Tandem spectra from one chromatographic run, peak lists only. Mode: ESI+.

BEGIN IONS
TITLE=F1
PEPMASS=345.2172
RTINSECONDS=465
345.221 999
120.966 406
233.092 335
251.098 169
303.135 75
168.064 73
323.161 67
253.989 65
241.000 64
314.087 64
139.003 60
243.053 60
243.174 60
271.028 56
107.096 54
259.108 54
324.119 54
304.983 52
END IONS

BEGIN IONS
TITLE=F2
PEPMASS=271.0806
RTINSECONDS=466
271.082 999
262.077 310
211.079 53
263.077 50
265.064 44
159.035 43
181.026 43
192.912 39
216.165 39
236.053 39
150.033 35
187.038 35
168.050 34
143.050 33
239.034 32
197.112 30
194.048 29
176.966 27
END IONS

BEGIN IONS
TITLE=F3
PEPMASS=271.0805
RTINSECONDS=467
271.081 999
262.078 228
177.048 55
182.074 55
186.063 50
237.301 39
236.175 38
209.043 37
183.057 35
268.040 33
250.071 32
211.072 31
262.043 31
176.066 29
210.105 29
236.019 28
247.102 28
225.126 27
END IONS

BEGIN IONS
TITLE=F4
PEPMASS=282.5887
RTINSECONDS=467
271.081 999
280.086 315
262.075 212
272.086 58
210.066 45
168.044 38
211.077 35
183.082 27
177.052 24
189.054 23
273.069 20
END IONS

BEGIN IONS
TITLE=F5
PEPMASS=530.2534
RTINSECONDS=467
485.196 999
189.054 853
486.198 270
283.132 267
203.070 218
190.056 163
131.050 108
229.085 88
255.099 81
377.102 77
530.246 70
215.071 67
269.116 63
363.092 55
132.050 49
487.206 43
364.086 43
284.136 41
END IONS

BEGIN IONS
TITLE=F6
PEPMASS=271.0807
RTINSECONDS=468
271.079 999
262.075 208
210.068 82
182.076 74
225.088 73
183.082 64
165.066 61
187.174 53
250.122 52
262.019 52
266.085 52
262.309 50
168.050 47
213.093 47
127.016 45
177.048 44
201.119 44
154.073 42
END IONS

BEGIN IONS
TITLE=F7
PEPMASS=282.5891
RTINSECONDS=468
271.081 999
280.086 601
262.075 246
272.079 108
189.053 106
225.093 85
273.082 70
159.039 54
262.277 49
155.086 48
211.074 39
168.045 38
175.037 35
281.086 35
274.974 31
245.150 29
210.064 28
177.049 26
END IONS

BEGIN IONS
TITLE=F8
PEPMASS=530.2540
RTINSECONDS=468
485.194 999
189.055 998
283.133 298
486.197 258
255.103 128
528.214 123
530.249 119
190.060 106
203.071 104
271.081 74
485.139 74
187.041 69
229.087 66
528.161 59
159.045 56
131.050 51
229.067 51
175.041 49
END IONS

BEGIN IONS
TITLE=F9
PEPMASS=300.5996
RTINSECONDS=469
289.092 999
280.087 704
271.080 666
262.078 425
210.066 187
225.089 135
165.071 115
211.075 115
150.034 96
271.759 96
298.097 89
168.047 88
184.083 80
250.938 77
197.094 67
271.275 56
155.082 53
215.072 53
END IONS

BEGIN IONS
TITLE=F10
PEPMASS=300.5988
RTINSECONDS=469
289.089 999
280.086 612
262.075 272
271.080 266
225.089 95
210.063 75
165.069 61
214.053 61
186.052 57
279.997 54
175.093 52
264.061 49
280.267 49
182.076 46
187.051 46
271.276 46
287.088 46
175.033 44
END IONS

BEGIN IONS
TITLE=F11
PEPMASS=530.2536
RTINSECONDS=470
189.054 999
485.195 946
528.168 510
528.213 385
286.072 353
287.075 232
486.199 232
283.135 217
258.072 210
377.106 210
203.070 206
131.048 187
190.056 166
255.099 144
175.043 119
159.043 111
288.081 100
284.134 98
END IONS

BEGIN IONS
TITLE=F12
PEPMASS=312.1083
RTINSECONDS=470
251.066 999
257.078 773
105.034 679
215.023 679
310.323 573
280.321 519
97.104 506
149.056 480
211.075 466
177.045 453
240.899 453
308.911 453
309.964 453
183.094 426
279.071 426
279.041 400
271.100 386
304.049 386
END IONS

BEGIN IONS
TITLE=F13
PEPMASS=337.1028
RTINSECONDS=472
337.107 999
229.094 301
269.921 259
135.116 242
170.128 217
325.124 213
98.983 209
310.082 171
303.140 167
285.329 155
306.184 155
232.130 150
290.898 138
105.067 130
144.081 121
327.704 121
246.073 117
264.132 117
END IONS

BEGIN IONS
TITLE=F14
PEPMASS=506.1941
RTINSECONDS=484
506.194 999
265.083 454
264.101 161
266.152 52
379.218 47
163.146 39
279.110 38
266.087 34
81.070 31
214.987 23
177.047 22
461.203 22
282.113 20
265.031 19
238.163 17
248.143 17
275.021 17
503.235 16
END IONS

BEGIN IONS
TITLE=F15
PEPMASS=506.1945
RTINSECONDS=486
506.199 999
266.154 686
265.084 437
250.069 122
250.160 115
306.186 113
238.157 111
193.088 106
266.089 104
255.097 98
264.095 96
238.260 93
189.057 86
436.186 80
163.146 78
299.168 73
240.047 67
227.008 65
END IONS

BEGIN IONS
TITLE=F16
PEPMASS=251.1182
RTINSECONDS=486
180.058 999
194.064 640
171.047 377
164.958 365
162.043 335
175.037 269
154.939 245
249.055 233
173.056 215
218.990 215
181.049 203
202.040 203
222.075 203
156.937 197
221.010 191
161.138 185
173.932 185
153.036 174
END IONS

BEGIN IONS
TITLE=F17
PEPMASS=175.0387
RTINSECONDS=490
175.040 999
147.044 502
171.051 375
91.052 77
170.967 77
84.954 75
144.035 70
159.971 65
162.042 62
131.071 52
148.049 40
END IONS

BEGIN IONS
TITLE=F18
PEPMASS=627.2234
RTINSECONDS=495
289.122 999
248.094 532
290.126 317
329.170 239
247.086 199
232.098 98
330.186 88
288.109 83
219.092 63
625.294 62
249.098 59
624.273 58
338.097 54
284.163 49
627.218 41
246.101 41
293.189 33
272.117 32
END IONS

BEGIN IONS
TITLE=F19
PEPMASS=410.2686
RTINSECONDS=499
410.269 999
180.065 575
164.069 85
248.130 73
121.029 52
384.655 33
342.209 30
370.898 28
179.996 23
350.868 23
86.024 22
388.200 22
349.141 20
264.075 18
371.358 18
299.900 18
405.124 18
393.170 17
END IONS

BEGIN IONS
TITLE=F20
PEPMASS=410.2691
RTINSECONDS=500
410.269 999
180.066 550
121.027 154
164.070 87
248.126 73
181.069 54
86.021 40
342.205 37
146.065 17
135.844 16
388.895 16
344.379 16
352.875 16
364.910 15
122.033 14
296.084 13
343.201 13
181.048 12
END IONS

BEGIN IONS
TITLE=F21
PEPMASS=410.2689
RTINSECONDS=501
410.270 999
180.065 824
121.028 258
164.071 166
181.064 83
342.208 68
248.132 48
388.886 47
86.021 43
162.054 35
161.135 29
349.137 26
220.163 25
107.050 23
370.881 23
193.028 21
382.194 21
408.676 20
END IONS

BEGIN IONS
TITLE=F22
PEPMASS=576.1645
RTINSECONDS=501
576.166 999
548.173 172
549.174 124
345.241 93
530.124 83
520.172 65
546.127 58
515.110 53
480.105 50
229.092 45
349.144 37
498.093 35
547.120 33
243.173 32
516.109 31
548.095 29
518.120 29
408.203 27
END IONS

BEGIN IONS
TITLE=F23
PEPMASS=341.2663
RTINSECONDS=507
341.267 999
229.086 110
282.005 100
123.127 64
299.027 60
339.116 58
305.821 57
296.085 53
214.048 51
232.934 51
320.905 51
163.146 50
135.115 46
210.898 46
257.927 46
267.900 46
284.050 46
309.097 46
END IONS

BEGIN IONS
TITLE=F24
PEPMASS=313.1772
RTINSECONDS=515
313.175 999
149.059 196
297.184 106
311.122 106
288.194 93
308.712 65
121.098 56
274.127 56
205.120 55
196.065 53
306.936 53
309.710 52
137.021 50
291.336 49
290.190 46
119.084 43
149.130 40
175.032 38
END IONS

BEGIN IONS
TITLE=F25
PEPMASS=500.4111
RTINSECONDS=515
500.411 999
81.069 155
243.100 155
442.379 129
229.199 120
441.336 120
426.162 117
331.969 109
229.085 103
451.841 103
359.247 100
264.082 97
266.914 94
177.056 92
310.096 92
497.347 89
217.131 86
257.010 83
END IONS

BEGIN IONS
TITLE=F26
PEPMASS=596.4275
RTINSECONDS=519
596.433 999
537.398 258
538.399 120
493.328 108
494.337 84
319.248 61
207.075 51
211.152 49
201.164 47
295.237 42
455.210 42
229.155 42
263.178 42
133.098 40
175.150 40
183.118 40
594.405 39
157.100 38
END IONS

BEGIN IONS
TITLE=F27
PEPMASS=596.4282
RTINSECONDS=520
596.430 999
537.390 271
493.328 92
494.329 53
538.397 51
417.315 47
319.244 38
435.319 35
476.367 34
539.383 32
337.249 32
149.126 31
541.871 30
263.186 30
196.116 29
297.134 29
83.049 28
436.328 27
END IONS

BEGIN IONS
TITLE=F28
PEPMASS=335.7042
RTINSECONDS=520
305.162 999
111.119 880
140.021 856
317.253 761
258.118 738
217.078 714
195.098 666
213.157 666
279.165 666
199.149 642
202.024 619
334.002 595
195.054 571
235.074 547
299.844 523
229.093 500
265.099 500
315.164 500
END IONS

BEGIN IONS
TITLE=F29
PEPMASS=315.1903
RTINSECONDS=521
313.144 999
149.057 461
257.083 427
306.192 384
177.041 307
147.114 222
215.035 209
159.034 205
149.131 196
269.936 196
195.051 188
313.262 184
216.080 171
161.101 162
193.014 162
258.078 162
268.217 158
121.099 154
END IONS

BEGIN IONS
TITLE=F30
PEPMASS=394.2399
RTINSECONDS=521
232.097 999
394.240 986
187.076 270
233.100 197
121.031 190
297.182 171
326.860 133
206.154 130
234.106 127
144.063 124
81.067 117
197.121 114
328.182 114
352.127 114
233.150 111
306.688 108
315.185 108
149.049 98
END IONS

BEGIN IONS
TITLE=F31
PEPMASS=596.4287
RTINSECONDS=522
596.430 999
537.389 201
538.394 127
417.328 81
201.162 64
222.093 58
593.383 52
493.318 49
573.307 45
121.102 44
186.137 39
591.321 37
107.083 34
493.346 34
187.124 29
281.197 28
335.261 28
496.301 28
END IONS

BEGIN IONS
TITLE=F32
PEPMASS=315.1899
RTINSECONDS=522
313.143 999
149.058 741
257.082 452
271.095 357
215.037 353
229.057 276
295.219 217
253.193 212
95.083 203
195.051 203
177.041 199
237.140 199
306.182 185
233.074 172
279.156 167
308.036 158
313.267 158
177.132 154
END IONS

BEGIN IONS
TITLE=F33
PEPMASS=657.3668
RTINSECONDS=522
657.364 999
595.400 277
611.358 227
596.399 207
612.380 157
527.301 155
629.362 146
425.240 141
557.305 138
555.298 131
419.223 119
427.226 98
595.347 89
363.268 87
630.387 84
539.308 82
648.425 82
555.266 80
END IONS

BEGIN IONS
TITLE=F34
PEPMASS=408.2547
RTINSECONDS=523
408.252 999
246.112 620
187.077 184
247.117 167
173.097 99
136.077 90
230.115 87
121.028 80
147.067 64
161.134 63
406.236 63
180.068 55
181.068 53
387.199 51
372.919 50
152.072 48
260.916 42
379.117 42
END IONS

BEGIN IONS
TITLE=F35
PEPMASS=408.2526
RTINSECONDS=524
408.253 999
246.113 340
152.069 117
187.073 116
86.023 63
230.112 60
180.069 53
387.201 40
247.115 38
173.097 34
146.061 33
353.199 33
267.860 31
355.067 30
168.056 29
231.117 29
248.113 29
353.172 29
END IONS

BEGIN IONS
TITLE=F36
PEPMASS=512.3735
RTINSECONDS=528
512.373 999
453.330 130
509.276 86
337.258 75
435.335 71
123.080 69
89.058 66
327.220 62
199.151 57
436.328 54
179.108 50
211.148 50
440.184 49
454.337 45
266.150 44
390.679 42
344.258 41
161.091 40
END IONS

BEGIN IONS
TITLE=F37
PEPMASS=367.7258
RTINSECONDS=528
306.184 999
315.191 671
237.133 639
195.057 613
177.043 554
255.152 472
351.265 381
315.689 374
324.191 311
264.155 300
159.030 273
317.695 266
273.159 242
279.157 218
282.166 196
141.022 192
147.118 168
317.129 141
END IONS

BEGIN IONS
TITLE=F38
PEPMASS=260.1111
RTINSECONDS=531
229.051 999
244.070 284
189.053 276
227.070 214
205.050 173
207.066 162
200.056 149
228.070 135
257.091 135
237.097 133
213.054 111
217.053 108
184.055 106
258.103 103
217.086 100
228.090 100
165.056 95
248.805 95
END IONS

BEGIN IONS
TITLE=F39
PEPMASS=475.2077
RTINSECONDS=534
475.202 999
324.104 171
425.821 155
437.248 155
302.817 147
419.923 147
348.111 139
442.514 139
87.098 135
349.355 135
387.855 131
416.195 127
295.089 123
303.876 123
375.865 123
386.996 123
473.191 115
250.159 111
END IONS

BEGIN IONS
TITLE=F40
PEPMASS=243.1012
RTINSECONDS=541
189.054 999
182.042 348
210.078 257
177.044 207
159.041 202
211.079 182
230.926 166
192.217 161
215.108 161
173.055 156
201.053 151
203.175 151
220.026 136
121.056 131
238.971 131
133.062 126
212.077 126
113.048 116
END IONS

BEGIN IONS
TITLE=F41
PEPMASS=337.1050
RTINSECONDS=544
337.105 999
308.913 174
213.058 166
264.052 166
239.877 141
249.045 137
286.132 133
127.039 120
253.874 116
309.272 116
333.873 116
335.258 116
302.682 112
330.910 112
79.988 108
195.024 108
269.134 108
280.897 108
END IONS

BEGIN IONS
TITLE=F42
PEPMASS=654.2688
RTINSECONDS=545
654.269 999
338.102 259
310.107 118
570.207 69
339.104 66
242.042 38
268.068 38
571.216 36
267.049 28
322.111 28
554.219 26
311.110 24
522.183 24
254.038 24
311.074 24
438.863 22
651.305 22
540.841 22
END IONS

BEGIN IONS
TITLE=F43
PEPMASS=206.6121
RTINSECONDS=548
204.110 999
195.105 431
81.069 175
95.085 160
186.106 89
168.097 86
181.102 82
172.101 80
84.955 66
181.124 66
204.063 66
161.013 62
194.180 62
164.105 56
134.994 54
125.003 52
141.023 52
155.005 52
END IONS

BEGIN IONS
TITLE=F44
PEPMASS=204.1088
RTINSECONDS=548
204.109 999
195.106 350
117.071 198
133.099 148
153.081 118
171.032 105
179.986 105
197.103 93
144.975 90
161.035 90
169.039 90
187.028 90
151.028 77
179.952 71
151.097 68
170.042 68
102.970 65
153.021 65
END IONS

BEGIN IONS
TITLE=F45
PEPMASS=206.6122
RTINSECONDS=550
204.110 999
195.103 334
128.982 205
143.998 169
146.998 153
162.006 153
178.096 133
172.099 125
110.978 121
173.102 121
154.083 105
161.088 105
95.086 101
184.038 101
141.978 97
84.959 89
165.006 89
203.057 81
END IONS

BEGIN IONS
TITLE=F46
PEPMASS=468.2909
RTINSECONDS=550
252.174 999
468.290 698
196.112 588
181.088 312
412.229 232
413.234 223
197.117 126
222.134 126
195.106 122
253.167 122
168.079 110
262.158 110
206.094 105
340.295 105
182.100 103
183.039 103
250.159 99
339.287 99
END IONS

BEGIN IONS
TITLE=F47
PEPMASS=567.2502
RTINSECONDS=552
272.056 999
521.210 635
567.250 414
244.059 399
250.159 388
274.070 264
273.059 170
522.218 154
245.062 129
234.128 90
233.120 83
339.111 64
248.132 53
523.214 52
218.106 49
290.897 44
325.081 44
533.496 40
END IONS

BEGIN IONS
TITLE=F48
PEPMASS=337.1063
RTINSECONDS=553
337.102 999
290.891 128
309.924 115
308.910 101
238.098 91
183.100 88
269.960 83
311.175 83
210.907 80
214.025 80
271.921 80
326.181 80
318.881 77
275.167 75
229.084 72
242.013 72
288.913 72
308.169 69
END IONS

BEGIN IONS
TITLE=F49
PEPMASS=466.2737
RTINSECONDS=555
250.159 999
466.268 843
235.141 256
339.289 234
441.148 165
340.295 156
337.283 137
444.871 134
236.140 128
201.091 122
237.149 122
331.175 119
122.088 115
429.857 115
213.055 112
436.992 112
441.096 112
316.206 109
END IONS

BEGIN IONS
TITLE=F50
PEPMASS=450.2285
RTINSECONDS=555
450.227 999
300.086 559
311.081 215
326.104 170
288.087 148
285.062 114
368.155 97
327.100 91
354.149 84
314.104 79
340.115 73
286.064 65
255.054 63
190.903 51
270.077 51
301.100 50
351.121 47
326.074 41
END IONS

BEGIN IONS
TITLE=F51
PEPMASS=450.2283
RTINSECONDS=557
450.228 999
300.088 557
285.060 210
311.082 169
326.107 111
339.121 95
301.091 93
299.077 83
346.801 83
424.426 79
154.037 75
381.278 75
394.818 71
407.181 69
218.933 65
221.227 65
371.324 65
411.252 61
END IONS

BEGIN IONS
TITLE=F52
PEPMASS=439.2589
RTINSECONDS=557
341.120 999
404.129 295
350.126 260
415.106 260
350.085 233
403.186 220
381.207 194
332.112 185
437.330 176
437.241 172
376.156 167
203.079 163
418.312 154
229.041 150
380.003 150
375.167 141
353.104 136
390.234 128
END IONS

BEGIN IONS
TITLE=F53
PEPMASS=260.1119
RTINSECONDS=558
229.050 999
189.056 653
212.068 405
230.053 351
205.049 341
217.042 292
217.087 282
229.008 272
214.055 257
203.025 252
251.142 247
213.071 232
215.064 232
213.054 228
156.023 198
161.060 198
243.065 193
129.071 183
END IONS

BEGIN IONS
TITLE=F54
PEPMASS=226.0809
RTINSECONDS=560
212.134 999
203.130 360
149.011 336
167.026 315
175.038 202
131.000 190
221.145 176
194.128 139
203.065 136
85.099 106
223.064 89
83.980 82
179.983 78
203.168 75
148.991 71
163.918 68
183.076 66
205.109 66
END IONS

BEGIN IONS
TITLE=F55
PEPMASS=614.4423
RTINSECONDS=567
614.440 999
159.120 102
340.114 88
435.326 77
189.165 73
119.088 69
538.389 62
161.097 49
400.777 47
485.112 46
135.112 44
313.258 44
482.827 43
84.052 42
213.169 42
383.287 42
90.978 41
285.277 41
END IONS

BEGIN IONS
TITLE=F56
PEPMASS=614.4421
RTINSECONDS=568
614.439 999
340.119 111
438.353 57
159.113 55
302.859 55
187.146 52
339.218 51
295.239 47
255.203 45
383.305 45
174.048 44
541.844 44
526.784 42
158.072 41
189.048 41
470.210 41
119.049 38
160.125 38
END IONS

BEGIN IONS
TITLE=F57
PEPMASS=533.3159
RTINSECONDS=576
250.159 999
251.162 259
234.128 193
235.136 187
220.113 80
206.095 37
236.134 31
221.120 25
533.316 24
445.271 22
END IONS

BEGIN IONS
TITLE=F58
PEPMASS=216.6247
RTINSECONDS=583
205.116 999
214.121 611
170.048 318
196.103 172
193.056 165
151.941 150
187.111 128
174.958 117
211.929 117
215.086 117
167.089 113
184.035 113
186.086 110
187.066 110
196.048 110
212.123 110
125.974 106
163.049 106
END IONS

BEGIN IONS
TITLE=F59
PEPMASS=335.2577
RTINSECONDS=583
317.247 999
95.084 329
289.252 271
109.103 163
123.116 143
325.157 140
81.070 135
299.241 135
291.267 121
121.102 113
147.118 111
135.114 108
139.080 101
151.073 101
159.110 98
271.241 98
145.103 96
173.137 96
END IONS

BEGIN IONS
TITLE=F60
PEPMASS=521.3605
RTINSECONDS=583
354.231 999
354.733 395
355.233 145
214.121 78
205.116 70
375.251 52
355.740 34
196.111 29
521.356 28
326.722 28
391.210 28
352.059 26
519.235 25
439.178 23
170.117 20
193.008 20
END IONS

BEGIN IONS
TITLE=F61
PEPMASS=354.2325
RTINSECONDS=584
354.232 999
196.109 122
335.255 81
331.303 80
243.026 77
205.118 68
152.104 60
128.985 55
146.995 55
131.090 52
143.016 43
241.055 42
291.164 41
349.131 39
178.100 37
204.809 37
171.100 33
343.217 33
END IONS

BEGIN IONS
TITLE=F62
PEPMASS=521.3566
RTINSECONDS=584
354.232 999
354.733 614
363.751 152
355.234 117
374.752 76
485.493 71
372.219 68
269.181 66
319.204 64
361.255 63
497.167 61
461.124 59
521.358 58
345.732 56
196.103 54
432.092 54
363.243 53
391.228 50
END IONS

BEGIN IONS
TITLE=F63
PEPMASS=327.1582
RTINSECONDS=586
327.162 999
239.067 246
285.115 222
253.086 159
197.094 108
213.051 100
273.738 100
254.051 98
271.097 98
311.804 95
275.068 85
297.104 82
318.183 79
262.037 77
277.903 77
312.129 74
250.905 71
148.005 69
END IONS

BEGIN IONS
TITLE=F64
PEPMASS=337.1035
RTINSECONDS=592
337.106 999
326.138 161
223.079 119
272.890 115
146.954 108
296.099 108
97.077 87
268.142 87
240.933 84
323.896 84
230.861 77
288.913 77
196.859 73
299.041 70
310.072 66
203.094 63
222.951 63
268.117 63
END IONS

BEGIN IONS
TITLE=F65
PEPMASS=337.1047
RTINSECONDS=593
337.104 999
308.911 101
289.104 90
315.870 87
289.033 81
326.917 81
329.870 79
284.049 76
294.143 76
301.095 73
218.943 67
293.906 67
229.081 65
159.117 62
141.018 59
306.900 59
309.053 59
273.038 56
END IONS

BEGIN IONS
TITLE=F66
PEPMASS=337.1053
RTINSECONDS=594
84.963 999
254.012 845
295.103 845
291.125 794
188.968 743
195.031 743
282.911 717
308.107 717
121.108 691
141.098 691
229.080 589
298.166 589
308.905 589
270.847 538
218.062 512
224.899 512
250.847 512
310.093 512
END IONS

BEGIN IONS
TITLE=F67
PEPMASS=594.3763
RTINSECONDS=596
594.378 999
479.174 51
210.148 47
585.866 43
86.096 42
187.075 39
328.212 38
410.749 38
411.262 36
450.791 36
354.229 35
481.304 35
507.300 35
486.299 34
525.766 33
203.069 32
335.133 32
381.225 31
END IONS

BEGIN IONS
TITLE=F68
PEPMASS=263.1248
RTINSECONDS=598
177.049 999
168.043 464
231.103 346
240.105 341
186.056 253
252.120 218
180.046 153
249.115 113
222.097 103
250.114 85
192.998 80
115.058 78
251.025 78
147.043 75
263.128 73
194.102 70
249.042 70
130.043 68
END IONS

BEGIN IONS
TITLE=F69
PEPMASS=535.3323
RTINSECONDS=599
252.175 999
253.180 217
196.111 156
250.159 108
535.336 108
181.090 79
184.114 73
235.128 58
477.325 50
313.141 42
447.273 40
532.311 37
251.154 36
533.324 36
183.104 35
234.123 34
170.040 34
448.290 32
END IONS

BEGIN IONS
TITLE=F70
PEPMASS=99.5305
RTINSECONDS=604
97.010 999
97.025 741
END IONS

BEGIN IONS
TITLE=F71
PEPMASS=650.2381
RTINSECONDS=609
650.236 999
338.102 307
310.111 233
339.102 112
340.114 99
255.069 67
241.044 59
510.414 55
181.083 53
196.110 53
470.800 53
197.120 52
260.086 50
418.868 50
249.144 49
476.802 49
598.019 47
313.140 46
END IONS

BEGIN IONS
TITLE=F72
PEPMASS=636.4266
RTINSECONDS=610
266.155 999
196.111 990
284.166 399
181.088 393
238.161 328
180.078 179
248.146 176
285.171 161
168.078 155
618.407 149
636.423 146
205.177 132
197.117 129
268.160 126
195.103 123
236.147 120
239.162 117
619.596 117
END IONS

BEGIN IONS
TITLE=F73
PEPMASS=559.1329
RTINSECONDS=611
559.132 999
373.103 37
301.058 19
374.100 19
357.066 17
308.898 16
133.087 16
113.098 14
225.062 13
499.006 13
473.311 12
557.331 12
371.107 12
503.815 12
115.081 12
188.079 11
376.099 11
400.028 11
END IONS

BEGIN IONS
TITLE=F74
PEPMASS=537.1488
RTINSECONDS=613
252.173 999
371.105 837
223.064 444
225.043 435
285.011 421
299.062 371
355.072 327
224.068 296
372.098 287
356.070 271
253.174 251
373.092 204
227.038 187
226.038 176
281.051 148
297.082 148
359.247 142
283.033 131
END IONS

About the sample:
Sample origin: Citrus sinensis
Instrument: maXis 4G
Preparation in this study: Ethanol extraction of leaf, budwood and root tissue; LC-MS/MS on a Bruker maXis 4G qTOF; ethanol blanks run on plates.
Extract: ethanol
Setting: orchard grove
Disease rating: 2
Material: Roots
Health: Survivor
Genotype: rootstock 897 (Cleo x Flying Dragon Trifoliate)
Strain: Ruby Red scion
Data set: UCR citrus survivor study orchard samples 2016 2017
